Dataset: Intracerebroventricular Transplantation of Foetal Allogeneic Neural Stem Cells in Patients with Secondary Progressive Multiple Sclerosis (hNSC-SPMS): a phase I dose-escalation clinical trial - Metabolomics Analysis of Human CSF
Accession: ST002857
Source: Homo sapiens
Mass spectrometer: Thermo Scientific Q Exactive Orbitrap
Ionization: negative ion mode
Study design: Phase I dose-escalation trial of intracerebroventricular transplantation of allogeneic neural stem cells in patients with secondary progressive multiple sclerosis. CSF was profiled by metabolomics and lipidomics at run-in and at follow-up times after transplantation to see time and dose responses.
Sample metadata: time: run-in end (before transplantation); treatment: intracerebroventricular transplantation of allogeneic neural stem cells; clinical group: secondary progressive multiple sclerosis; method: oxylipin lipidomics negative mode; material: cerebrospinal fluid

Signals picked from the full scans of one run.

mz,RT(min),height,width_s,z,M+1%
313.2384,4.27,6.8e4,3,1,19
319.1225,4.27,2.2e4,7,-,-
499.0724,4.27,2.9e5,2,1,43
509.1005,4.27,2.1e5,2,1,35
463.0956,4.27,1.8e5,2,1,37
284.9744,4.27,6.7e4,5,-,-
553.1272,4.27,6.6e4,2,-,-
229.1803,4.27,3.5e4,9,-,-
503.0660,4.27,3.5e4,2,-,-
168.0188,4.27,2.9e4,4,-,-
375.0245,4.28,1.4e5,5,1,25
270.2154,4.28,2.5e4,20,-,-
238.6723,4.28,2.1e4,8,-,-
377.0387,4.29,3.7e4,2,-,-
441.0328,4.29,3.3e4,2,-,-
527.0206,4.29,3.1e5,2,1,44
297.2436,4.29,3.0e5,3,1,19
311.2229,4.29,1.0e5,3,-,-
436.9704,4.29,8.7e4,2,1,35
365.1405,4.29,7.3e4,8,-,-
573.0262,4.29,7.0e4,2,1,48
409.0220,4.29,7.0e4,2,1,31
562.9971,4.29,4.3e4,2,1,49
595.0088,4.29,4.0e4,2,-,-
239.4455,4.29,3.0e4,3,-,-
171.1382,4.29,2.6e4,3,-,-
365.2311,4.29,2.4e4,3,-,-
373.7980,4.29,2.2e4,2,-,-
346.9199,4.29,2.1e4,2,-,-
333.2047,4.29,2.1e4,2,-,-
167.0192,4.30,2.7e5,4,-,-
223.3759,4.30,1.1e5,3,1,12
215.1648,4.30,5.2e4,3,-,-
404.3380,4.30,3.8e4,2,-,-
377.0209,4.30,2.4e4,5,-,-
499.0207,4.30,2.2e4,2,-,-
485.0199,4.31,5.4e4,2,1,29
299.2230,4.31,4.7e4,3,-,-
195.0143,4.31,3.0e4,3,-,-
307.0472,4.31,5.8e4,2,-,-
